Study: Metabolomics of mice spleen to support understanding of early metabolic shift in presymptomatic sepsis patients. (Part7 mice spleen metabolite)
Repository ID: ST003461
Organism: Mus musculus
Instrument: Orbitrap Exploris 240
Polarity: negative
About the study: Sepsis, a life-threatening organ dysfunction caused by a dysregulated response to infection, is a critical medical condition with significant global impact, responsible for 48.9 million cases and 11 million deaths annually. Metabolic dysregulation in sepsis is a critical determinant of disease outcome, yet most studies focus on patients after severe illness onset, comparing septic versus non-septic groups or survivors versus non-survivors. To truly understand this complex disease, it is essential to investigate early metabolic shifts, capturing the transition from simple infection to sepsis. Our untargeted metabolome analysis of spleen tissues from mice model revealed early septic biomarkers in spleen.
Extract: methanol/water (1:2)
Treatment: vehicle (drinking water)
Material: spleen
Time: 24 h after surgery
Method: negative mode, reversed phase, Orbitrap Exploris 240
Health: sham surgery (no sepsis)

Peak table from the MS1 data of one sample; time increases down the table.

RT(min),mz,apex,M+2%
9.14,443.332,1.6e5,-
9.14,102.934,7.1e4,-
9.16,542.249,9.3e4,-
9.18,219.951,9.6e4,-
9.18,235.858,7.1e4,-
9.19,489.215,1.8e5,-
9.19,506.205,9.2e4,-
9.19,557.202,9.2e4,-
9.19,567.158,5.9e4,-
9.19,212.921,5.5e4,-
9.22,219.951,1.0e5,-
9.24,223.901,1.2e5,-
9.25,470.074,8.3e4,-
9.27,408.101,3.7e5,32
9.27,421.078,2.3e5,-
9.27,709.991,1.3e5,36
9.27,480.103,1.2e5,-
9.27,418.130,1.1e5,-
9.27,200.859,1.0e5,-
9.27,434.049,1.0e5,-
9.27,373.204,1.0e5,-
9.27,423.075,1.0e5,-
9.27,699.962,7.9e4,-
9.27,520.162,7.8e4,-
9.27,402.066,7.3e4,-
9.27,510.133,7.2e4,-
9.27,436.046,6.9e4,-
9.27,472.071,6.1e4,-
9.28,101.934,2.9e5,-
9.28,431.107,6.6e4,-
9.31,250.145,8.0e4,-
9.32,371.291,6.8e4,-
9.33,610.810,5.3e4,-
9.35,485.279,4.4e5,-
9.35,219.951,1.0e5,-
9.42,492.195,1.2e5,-
9.42,502.224,6.2e4,-
9.42,378.157,6.0e4,-
9.43,529.306,2.7e5,-
9.43,482.166,1.7e5,60
9.43,223.901,1.4e5,-
9.43,361.166,1.1e5,-
9.43,397.138,6.3e4,-
9.43,505.173,5.8e4,-
9.43,175.962,5.7e4,-
9.43,165.894,5.2e4,-
9.44,206.855,5.8e4,-
9.45,393.172,3.1e5,-
9.45,471.115,1.0e5,-
9.45,410.162,9.8e4,-
9.45,607.090,8.4e4,-
9.45,675.078,7.0e4,-
9.45,318.798,5.2e4,-
9.45,529.147,5.1e4,-
9.46,461.160,1.3e5,-
9.47,539.102,8.5e4,-
9.50,573.332,1.8e5,-
9.55,617.358,1.2e5,-
9.57,666.060,5.5e4,-
9.58,661.384,8.8e4,-
9.59,85.947,3.6e5,-
9.61,200.859,1.1e5,-
9.61,219.951,1.1e5,-
9.61,171.947,5.9e4,-
9.62,705.410,6.1e4,-
9.67,219.951,1.1e5,-
9.69,688.753,6.2e4,-
9.70,220.896,7.7e4,-
9.77,200.859,1.3e5,-
9.77,312.836,7.3e4,-
9.77,452.923,5.2e4,-
9.79,747.692,5.7e4,-
9.80,219.951,8.7e4,-
9.87,223.901,1.2e5,-
9.90,219.951,1.0e5,-
9.90,462.878,8.8e4,-
9.93,201.867,6.2e4,-
9.99,606.039,4.0e5,28
9.99,596.010,2.3e5,52
9.99,619.017,5.3e4,-
10.02,588.331,3.3e5,-
10.02,474.193,5.1e4,-
10.03,564.331,1.5e5,-
10.03,407.188,1.4e5,-
10.04,318.070,6.0e4,-
10.04,299.096,5.7e4,-
10.05,328.098,3.6e5,-
10.05,219.951,9.8e4,-
10.05,341.076,9.8e4,-
10.05,390.098,6.8e4,-
10.05,380.069,6.2e4,-
10.05,622.761,6.1e4,-
10.05,475.175,6.0e4,-
10.14,205.014,6.5e4,-
10.15,102.934,8.7e4,-
10.16,223.901,1.1e5,-
10.18,515.823,5.2e4,-
10.25,381.232,4.1e5,-
10.31,339.807,5.7e4,-
10.35,223.902,1.4e5,-
10.35,462.878,9.2e4,-
10.35,669.750,5.5e4,-
10.38,219.951,1.2e5,-
10.44,200.859,1.4e5,-
10.44,219.951,1.1e5,-
10.44,434.153,5.4e4,-
10.46,425.258,3.0e5,-
10.46,102.934,7.7e4,-
10.47,209.919,5.3e4,-
10.52,219.951,1.1e5,-
10.59,469.284,1.6e5,-
10.60,342.854,6.2e4,-
10.60,284.878,5.5e4,-
10.64,223.901,1.3e5,-
10.71,513.311,1.3e5,-
10.75,102.934,8.2e4,-
10.76,219.951,1.2e5,-
10.77,223.901,1.2e5,-
10.81,321.211,7.4e4,-
10.83,557.337,5.9e4,-
10.85,201.867,6.6e4,-
10.91,219.951,9.3e4,-
10.94,312.836,7.2e4,-
10.97,206.855,5.1e4,-
11.03,223.901,1.3e5,-
11.04,654.806,5.6e4,-
11.11,259.872,6.0e4,-
11.11,175.962,5.9e4,-
11.13,210.867,5.4e4,-
11.14,353.849,6.3e4,-
11.15,219.951,1.2e5,-
11.16,87.925,6.0e4,-
11.20,219.951,1.0e5,-
11.24,223.902,1.3e5,-
11.27,754.740,5.6e4,-
11.30,223.901,1.1e5,-
11.37,223.901,1.2e5,-
11.44,219.951,1.3e5,-
11.44,199.851,6.1e4,-
11.44,410.812,5.2e4,-
11.44,158.939,5.1e4,-
11.50,250.884,5.2e4,-
11.54,219.951,1.2e5,-
11.59,390.874,5.4e4,-
11.61,115.921,2.4e5,-
11.61,223.902,1.4e5,-
11.61,312.836,8.2e4,-
11.61,197.924,5.5e4,-
11.75,680.058,1.3e5,27
11.75,670.029,9.3e4,54
11.77,747.692,5.1e4,-
11.78,259.872,6.1e4,-
11.78,201.867,5.6e4,-
11.81,175.962,6.8e4,-
11.91,223.901,1.5e5,-
11.94,119.908,3.1e5,-
11.94,83.931,9.3e4,-
11.95,102.934,9.4e4,-
11.95,126.874,5.2e4,-
12.00,622.707,5.6e4,-
12.11,101.934,3.4e5,-
12.11,200.859,1.7e5,-
12.11,312.836,8.6e4,-
12.12,175.962,6.5e4,-
12.12,496.790,5.4e4,-
12.16,223.901,1.3e5,-
12.17,222.950,1.1e5,-
12.18,235.827,6.0e4,-
12.22,223.901,1.1e5,-
12.23,227.901,5.1e4,-
12.23,480.811,5.1e4,-
12.27,304.915,5.3e4,-
12.28,123.902,2.5e5,-
12.28,219.951,1.3e5,-
12.28,223.901,1.2e5,-
12.42,474.192,7.3e4,-
12.43,223.901,1.4e5,-
12.43,464.164,5.6e4,-
12.44,209.923,8.9e4,-
12.48,462.878,8.6e4,-
12.51,223.901,1.5e5,-
12.59,304.915,5.2e4,-
12.61,142.929,5.7e4,-
12.61,199.851,5.6e4,-
12.63,102.949,3.7e5,-
12.65,219.951,1.2e5,-
12.65,212.921,5.9e4,-
12.67,223.902,1.3e5,-
12.74,353.849,5.9e4,-
12.85,223.902,1.4e5,-
12.85,349.867,5.6e4,-
12.89,219.951,1.2e5,-
12.93,507.876,5.3e4,-
12.94,259.872,5.7e4,-
12.95,219.951,1.1e5,-
13.01,474.193,7.7e4,-
13.02,454.135,2.0e5,62
13.02,477.141,5.9e4,-
13.03,464.164,1.6e5,38
13.08,219.951,1.0e5,-
